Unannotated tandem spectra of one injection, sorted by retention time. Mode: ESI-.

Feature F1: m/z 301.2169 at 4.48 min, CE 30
MAIN PEAKS: 112.8425 136.9316 164.9271 186.9387 221.7685 222.9560 255.2332 290.2138

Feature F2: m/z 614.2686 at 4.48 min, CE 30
MAIN PEAKS: 281.2485 478.2927
OTHER PEAKS: 116.0649 168.8937 182.1212 310.7229 401.4208 418.3450 442.0236 522.1220

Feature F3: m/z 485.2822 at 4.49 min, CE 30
MAIN PEAKS: 485.2824
OTHER PEAKS: 112.9850 173.4826 173.4919 190.9771

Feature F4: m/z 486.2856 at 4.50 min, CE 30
MAIN PEAKS: 486.2857
OTHER PEAKS: 129.9564 213.1034 279.1138 355.0046 378.0311 438.8989

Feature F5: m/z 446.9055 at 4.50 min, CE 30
MAIN PEAKS: 174.9559
OTHER PEAKS: 146.9608 242.9434

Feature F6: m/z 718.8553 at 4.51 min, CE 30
MAIN PEAKS: 174.9561 242.9435 310.9322
OTHER PEAKS: 123.0887 156.1575 256.2558 408.0490 575.6173

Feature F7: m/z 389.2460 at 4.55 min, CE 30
MAIN PEAKS: 84.8640 174.9554 199.0967 218.1907 269.8145 277.0577 312.1122

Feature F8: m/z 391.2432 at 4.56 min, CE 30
MAIN PEAKS: 102.9567 186.9295 186.9392 254.9268
OTHER PEAKS: 149.1814 329.1609 335.7491

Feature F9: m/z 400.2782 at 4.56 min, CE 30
MAIN PEAKS: 78.8720 115.1501 140.9078 166.9292 233.1718 235.8560 327.8542

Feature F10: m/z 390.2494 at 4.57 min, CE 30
MAIN PEAKS: 111.1225 130.0871 142.9950 285.7654
OTHER PEAKS: 80.9994

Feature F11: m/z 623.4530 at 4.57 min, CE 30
MAIN PEAKS: 171.1024 623.4526
OTHER PEAKS: 119.9190 123.1333 163.9638 190.7990 405.7975 427.1596 478.9752 538.1251

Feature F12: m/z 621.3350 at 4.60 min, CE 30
MAIN PEAKS: 78.9586 357.0890 621.3353
OTHER PEAKS: 102.9916 112.9849 119.0287 371.1535 379.7749 459.3491 485.2802

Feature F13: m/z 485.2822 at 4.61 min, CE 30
MAIN PEAKS: 485.2823
OTHER PEAKS: 112.9851 173.4875 391.2303

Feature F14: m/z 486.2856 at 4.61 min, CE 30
MAIN PEAKS: 486.2856
OTHER PEAKS: 129.9755 173.7906 208.9115 409.1793 409.2693 439.9567

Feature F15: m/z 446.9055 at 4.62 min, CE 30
MAIN PEAKS: 174.9559
OTHER PEAKS: 146.9607 242.9434

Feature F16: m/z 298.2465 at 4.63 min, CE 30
MAIN PEAKS: 298.2472
OTHER PEAKS: 80.0321 81.9566 86.9806 102.0342 166.9790 286.3430

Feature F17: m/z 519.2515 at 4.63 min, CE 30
MAIN PEAKS: 91.0864 113.1111 195.9854 366.1360

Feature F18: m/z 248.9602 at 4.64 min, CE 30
MAIN PEAKS: 112.9854
OTHER PEAKS: 76.9507 141.0184 167.1555 177.0042 205.1586 234.1444

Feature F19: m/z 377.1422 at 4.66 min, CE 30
MAIN PEAKS: 99.9253 100.9332 104.9534 116.9284
OTHER PEAKS: 84.9383 102.9563 112.9854 195.8705 236.2978 377.1404

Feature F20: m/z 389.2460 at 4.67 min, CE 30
MAIN PEAKS: 75.2493 75.3308 94.3784 116.8884 143.1126 164.0499 169.4238 173.4846 231.6973 233.3868

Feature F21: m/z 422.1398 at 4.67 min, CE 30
MAIN PEAKS: 99.9256 100.9334 116.9284 377.1419
OTHER PEAKS: 92.9121 105.9047 144.9236 181.0263 210.1211 359.1318

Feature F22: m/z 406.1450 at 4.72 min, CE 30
MAIN PEAKS: 91.9212 196.0151 277.2177 338.2698

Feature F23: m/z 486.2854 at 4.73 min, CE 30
MAIN PEAKS: 486.2858
OTHER PEAKS: 87.0703 129.9756 232.2406 280.1552 336.7796 359.0150 407.2317

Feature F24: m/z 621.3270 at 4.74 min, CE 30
MAIN PEAKS: 151.0398 357.0890 621.3356
OTHER PEAKS: 78.9588 88.0991 112.9856 132.9859 327.0895 485.2845 538.8482

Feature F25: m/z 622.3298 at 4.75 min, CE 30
MAIN PEAKS: 129.9751 139.0861 151.0399 152.0425 219.2578 288.2609 385.4476 425.7234 485.2837 507.7891

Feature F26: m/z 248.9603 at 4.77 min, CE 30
MAIN PEAKS: 112.9854
OTHER PEAKS: 90.0740 107.1177

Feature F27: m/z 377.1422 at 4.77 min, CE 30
MAIN PEAKS: 84.9380 99.9253 100.9331 104.9534 112.9853 116.9282 377.1419

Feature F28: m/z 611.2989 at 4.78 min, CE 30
MAIN PEAKS: 108.8536 271.2277 339.2144 345.6656 389.2729 407.1738 485.2795 534.6758

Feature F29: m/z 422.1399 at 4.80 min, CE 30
MAIN PEAKS: 99.9257 100.9334
OTHER PEAKS: 101.9107 116.9280 144.9230 216.9952 377.1418

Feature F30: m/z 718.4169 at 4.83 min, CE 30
MAIN PEAKS: 173.4899
OTHER PEAKS: 79.6667 96.6387 107.0940 120.5186 191.4215 242.9459 459.6005 683.9823

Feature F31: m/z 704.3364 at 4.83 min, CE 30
MAIN PEAKS: 112.9854 658.4284
OTHER PEAKS: 171.1139 186.8147 348.2262 386.8776 407.7480 438.2558 439.2609 440.2634

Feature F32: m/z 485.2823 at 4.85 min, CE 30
MAIN PEAKS: 485.2823
OTHER PEAKS: 82.8797 112.9776 124.1430 126.8773 153.8069 282.7818 289.2968 312.0208 419.3367

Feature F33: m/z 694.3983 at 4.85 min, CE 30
MAIN PEAKS: 438.2580 656.4250
OTHER PEAKS: 102.9566 278.1854 348.2272 437.2560 468.4084 588.9055 627.0939 658.4309

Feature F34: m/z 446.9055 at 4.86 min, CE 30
MAIN PEAKS: 174.9559
OTHER PEAKS: 146.9609 242.9434

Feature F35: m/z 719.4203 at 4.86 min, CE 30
MAIN PEAKS: 97.9774 173.1105 174.9560 198.2284 242.9433 264.9319 360.8643 422.2534 598.2444

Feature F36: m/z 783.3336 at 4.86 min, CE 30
MAIN PEAKS: 126.9048
OTHER PEAKS: 87.9320 163.9923 210.9604 238.9314 306.9188 545.1213 618.7384 657.4996

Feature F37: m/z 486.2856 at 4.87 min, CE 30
MAIN PEAKS: 486.2859
OTHER PEAKS: 75.0911 129.9751 218.8335 250.2014 298.0310 325.9090 406.8201

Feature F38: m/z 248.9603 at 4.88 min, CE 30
MAIN PEAKS: 112.9854
OTHER PEAKS: 78.7009 92.3361 117.2440 129.2622 159.2492 173.4860 193.0751 204.5134

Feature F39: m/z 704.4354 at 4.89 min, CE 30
MAIN PEAKS: 112.9853 658.4303
OTHER PEAKS: 170.0482 208.8868 328.2678 438.2583 439.2608 440.2623 696.6474

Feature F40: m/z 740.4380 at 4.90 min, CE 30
MAIN PEAKS: 84.0086 148.8084 148.8142 148.8201 148.8257 148.8316 148.8382 148.8440 148.8499 684.3503

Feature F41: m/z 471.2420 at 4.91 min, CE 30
MAIN PEAKS: 255.2328 471.2415
OTHER PEAKS: 79.9570 106.0577 112.0410 112.9857 115.8384 146.1145 185.8821 407.0071

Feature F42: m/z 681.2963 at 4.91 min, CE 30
MAIN PEAKS: 99.9114 117.8572 236.7464 254.9071 263.9442 409.0723 653.2994 681.2939

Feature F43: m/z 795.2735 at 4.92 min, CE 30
MAIN PEAKS: 100.9334 158.9753
OTHER PEAKS: 112.9856 139.0064 337.0428 406.0881 651.9413 732.3545

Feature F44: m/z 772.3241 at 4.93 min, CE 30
MAIN PEAKS: 112.9854
OTHER PEAKS: 180.9729 409.8293 435.3398 442.2473 488.7101 493.0794 513.0143 770.4556

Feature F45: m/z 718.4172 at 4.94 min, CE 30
MAIN PEAKS: 82.9796 157.8920 301.9531 439.3360 465.1841 603.7974

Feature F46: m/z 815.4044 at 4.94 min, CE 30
MAIN PEAKS: 100.9334 158.9752
OTHER PEAKS: 115.9204

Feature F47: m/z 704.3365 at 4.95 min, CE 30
MAIN PEAKS: 112.9853 658.4278
OTHER PEAKS: 278.1837 355.4355 438.2571 439.2604 471.3178 519.7300 637.7609 682.5089

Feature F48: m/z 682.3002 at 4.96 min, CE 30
MAIN PEAKS: 148.8179 148.8237 148.8292 148.8366 148.8420 148.8478 148.8536 281.2494 654.3068 682.3018

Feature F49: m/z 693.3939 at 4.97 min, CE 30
MAIN PEAKS: 277.1812 347.2225 437.2538 655.4218 657.4283
OTHER PEAKS: 205.1608 259.1708 395.2441 438.2586 439.2628

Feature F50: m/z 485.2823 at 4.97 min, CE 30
MAIN PEAKS: 485.2823
OTHER PEAKS: 173.4908

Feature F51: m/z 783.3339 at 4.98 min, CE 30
MAIN PEAKS: 126.9049
OTHER PEAKS: 102.9564 112.9852 126.9526 204.8415 238.9315 779.4725

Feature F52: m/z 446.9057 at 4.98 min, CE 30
MAIN PEAKS: 174.9559
OTHER PEAKS: 146.9609 242.9431

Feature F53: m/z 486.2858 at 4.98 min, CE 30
MAIN PEAKS: 486.2856
OTHER PEAKS: 163.0986 212.1661 279.3466

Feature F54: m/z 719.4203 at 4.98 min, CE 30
MAIN PEAKS: 174.9559 228.8568 242.9435 252.2728 334.6555 447.1368 527.0279 550.8365

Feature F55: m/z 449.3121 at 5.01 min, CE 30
MAIN PEAKS: 93.0652 98.9870 105.0044 195.7943 255.2336 326.2181 391.6555 405.3365 422.2631 427.7414

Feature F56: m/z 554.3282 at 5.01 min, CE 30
MAIN PEAKS: 327.1267
OTHER PEAKS: 100.9332 116.9284 265.1263 283.1371 327.1493 486.2873

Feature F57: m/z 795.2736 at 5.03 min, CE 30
MAIN PEAKS: 100.9334 158.9753
OTHER PEAKS: 139.0072

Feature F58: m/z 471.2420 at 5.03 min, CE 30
MAIN PEAKS: 255.2327 471.2419
OTHER PEAKS: 79.9569 200.9576 239.7272

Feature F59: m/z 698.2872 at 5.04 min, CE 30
MAIN PEAKS: 75.0731 85.0244 101.1221 109.1054 174.9561 227.1434 239.0376 290.8907 316.1989 531.0325

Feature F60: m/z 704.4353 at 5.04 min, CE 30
MAIN PEAKS: 112.9854 348.2260 438.2589 439.2604 440.2652 658.4323
OTHER PEAKS: 76.9391 114.8671 437.2520 646.2396

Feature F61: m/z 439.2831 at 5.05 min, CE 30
MAIN PEAKS: 114.1376 117.0192 166.9238 184.8141 211.0858 319.9648 382.7998 406.1057

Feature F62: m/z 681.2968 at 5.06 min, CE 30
MAIN PEAKS: 145.0219 186.9435 245.1372 362.6566 419.1043 559.5241 653.3014 681.2923

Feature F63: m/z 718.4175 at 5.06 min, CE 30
MAIN PEAKS: 89.0941 104.0291 112.9854 134.8210 198.0982 246.7535 345.6565 564.4321 623.2437

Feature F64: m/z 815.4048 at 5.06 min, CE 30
MAIN PEAKS: 100.9334 158.9753
OTHER PEAKS: 148.9608 171.9799 287.6932 348.2941

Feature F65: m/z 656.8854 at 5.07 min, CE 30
MAIN PEAKS: 112.9854 180.9727 248.9604 277.1808 278.1840 347.2221 348.2263 437.2537 438.2573
OTHER PEAKS: 396.2472

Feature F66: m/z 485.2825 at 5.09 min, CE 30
MAIN PEAKS: 485.2825
OTHER PEAKS: 160.8156 173.4868

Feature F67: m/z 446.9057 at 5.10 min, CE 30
MAIN PEAKS: 174.9559
OTHER PEAKS: 146.9611 242.9436 378.3010

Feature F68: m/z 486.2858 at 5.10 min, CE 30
MAIN PEAKS: 486.2857
OTHER PEAKS: 130.8291 136.1312 142.9682 232.1441 253.8357 407.0563

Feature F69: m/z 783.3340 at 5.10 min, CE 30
MAIN PEAKS: 126.9048
OTHER PEAKS: 102.9564 125.9311 128.1337 238.9310 248.9605 306.9192 374.9048 753.8704 753.9434

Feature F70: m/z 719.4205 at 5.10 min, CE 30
MAIN PEAKS: 150.1023 161.9531 174.9557 242.9435 283.7516 345.1239 378.2922 406.8106 535.9730 659.1735

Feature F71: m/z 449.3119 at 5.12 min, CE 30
MAIN PEAKS: 93.0368 174.9554 233.1134 244.8986 281.2479 296.2601 406.7646

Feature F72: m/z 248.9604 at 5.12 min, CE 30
MAIN PEAKS: 112.9854
OTHER PEAKS: 110.8274 111.4239 124.3272 126.2972 135.2773 168.2948 173.4830 173.4920

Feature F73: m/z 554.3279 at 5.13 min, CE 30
MAIN PEAKS: 327.1267
OTHER PEAKS: 75.0957 87.0397 97.9238 116.9283 185.8726 246.1676 283.1369 309.1164 486.2864

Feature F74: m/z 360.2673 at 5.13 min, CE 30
MAIN PEAKS: 93.0352 100.9012 100.9332 106.9848 144.9896 169.1129

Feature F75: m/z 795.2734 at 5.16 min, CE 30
MAIN PEAKS: 100.9334 158.9751
OTHER PEAKS: 99.8550 105.9346 112.9852 174.0418 178.9489 188.8451 216.0930 296.7040

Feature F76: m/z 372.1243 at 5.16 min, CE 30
MAIN PEAKS: 99.9256 100.9334 116.9284 327.1269
OTHER PEAKS: 84.9384 101.9408 144.9230 145.9304 265.1266 283.1366

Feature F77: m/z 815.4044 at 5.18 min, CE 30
MAIN PEAKS: 100.9334 158.9751
OTHER PEAKS: 306.9971 779.0281

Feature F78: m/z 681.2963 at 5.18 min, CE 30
MAIN PEAKS: 176.1048 254.1418 255.0190 256.7725 274.8188 300.7979 495.7032 545.9987 681.2958

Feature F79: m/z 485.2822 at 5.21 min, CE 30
MAIN PEAKS: 485.2824
OTHER PEAKS: 173.8512 184.7936 285.7017 433.8929

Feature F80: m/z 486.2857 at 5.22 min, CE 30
MAIN PEAKS: 486.2856
OTHER PEAKS: 83.4725 97.5830 112.5180 112.5981 144.1364 173.4830 173.4926 237.6192

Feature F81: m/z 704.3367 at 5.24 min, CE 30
MAIN PEAKS: 112.9854
OTHER PEAKS: 82.0096 210.1913 291.2575 429.1515 694.4054

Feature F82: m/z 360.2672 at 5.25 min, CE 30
MAIN PEAKS: 100.9333 104.8917 173.8128 175.1328

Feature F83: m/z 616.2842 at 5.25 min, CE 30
MAIN PEAKS: 283.2641 480.3090
OTHER PEAKS: 95.8696 160.9814 196.0376 214.0482 406.3642

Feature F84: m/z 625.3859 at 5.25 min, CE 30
MAIN PEAKS: 79.9481 163.0741 234.8868

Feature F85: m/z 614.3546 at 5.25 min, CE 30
MAIN PEAKS: 75.8567 83.4045 96.7545 122.8646 173.4857 271.2129 324.3502
OTHER PEAKS: 94.6276 103.5750

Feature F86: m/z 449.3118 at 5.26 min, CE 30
MAIN PEAKS: 148.8207 148.8324 148.9066 199.8370 244.8967 328.2151 405.3355
OTHER PEAKS: 158.9732

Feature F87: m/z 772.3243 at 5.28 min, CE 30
MAIN PEAKS: 112.9854 148.8289
OTHER PEAKS: 148.8130 148.8209 148.8379 148.8459 148.8537 180.9729 405.2663 489.5109

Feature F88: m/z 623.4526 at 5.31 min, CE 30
MAIN PEAKS: 89.0241 113.0239 171.1024 208.0282 209.1180 294.1125 329.2335 355.2999 577.4050 623.4524

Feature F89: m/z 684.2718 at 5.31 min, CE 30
MAIN PEAKS: 283.2640 480.3096
OTHER PEAKS: 112.9852 189.9388 195.8982 308.3696 316.3491 370.6896 589.4528

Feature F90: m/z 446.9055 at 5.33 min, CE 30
MAIN PEAKS: 174.9559
OTHER PEAKS: 146.9610 242.9432

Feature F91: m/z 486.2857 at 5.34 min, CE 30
MAIN PEAKS: 486.2857
OTHER PEAKS: 129.9754 260.8023 262.1679 304.3343 316.7510 325.3763 334.2121 406.0484 454.4552

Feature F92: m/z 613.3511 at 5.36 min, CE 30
MAIN PEAKS: 179.2251 246.7230 298.8220 361.3750 472.8760 538.5806

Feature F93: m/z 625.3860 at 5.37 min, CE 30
MAIN PEAKS: 360.1907 523.5335 620.0527

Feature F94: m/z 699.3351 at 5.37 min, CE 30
MAIN PEAKS: 100.9334 158.9753
OTHER PEAKS: 99.0512 105.8638 110.0976 126.0930 174.9555 292.1184 409.1364 497.7321

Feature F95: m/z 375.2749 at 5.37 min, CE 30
MAIN PEAKS: 102.9567 112.9853
OTHER PEAKS: 78.9589 109.1248 283.7201

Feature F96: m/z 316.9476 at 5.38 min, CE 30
MAIN PEAKS: 112.9854

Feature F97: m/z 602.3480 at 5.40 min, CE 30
MAIN PEAKS: 94.0929 107.1194 145.9998 216.9645 380.2771 422.3901 462.2511 518.3123

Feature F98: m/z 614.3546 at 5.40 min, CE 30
MAIN PEAKS: 121.8932 268.7958 336.2091 357.4131

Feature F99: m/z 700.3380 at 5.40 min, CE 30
MAIN PEAKS: 100.9333 101.9332 148.8228 148.8308 148.8398 148.8472 158.9754
OTHER PEAKS: 148.8069 148.8151 148.8549

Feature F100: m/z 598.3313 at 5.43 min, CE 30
MAIN PEAKS: 92.9050 151.0398 298.0835 312.0555 342.7076 407.1733 572.7775

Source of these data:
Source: Helicoverpa armigera
Instrument: Thermo Fusion Tribrid Orbitrap
Study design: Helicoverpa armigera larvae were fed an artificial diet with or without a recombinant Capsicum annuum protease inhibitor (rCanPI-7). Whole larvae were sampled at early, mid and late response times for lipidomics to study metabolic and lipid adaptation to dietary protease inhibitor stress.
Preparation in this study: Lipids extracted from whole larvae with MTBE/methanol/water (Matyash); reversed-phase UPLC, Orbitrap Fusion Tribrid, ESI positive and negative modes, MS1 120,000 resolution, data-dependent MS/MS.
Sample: medium: artificial diet; treatment: artificial diet (control); time: late response (48 h); method: negative mode; material: whole larvae
Title: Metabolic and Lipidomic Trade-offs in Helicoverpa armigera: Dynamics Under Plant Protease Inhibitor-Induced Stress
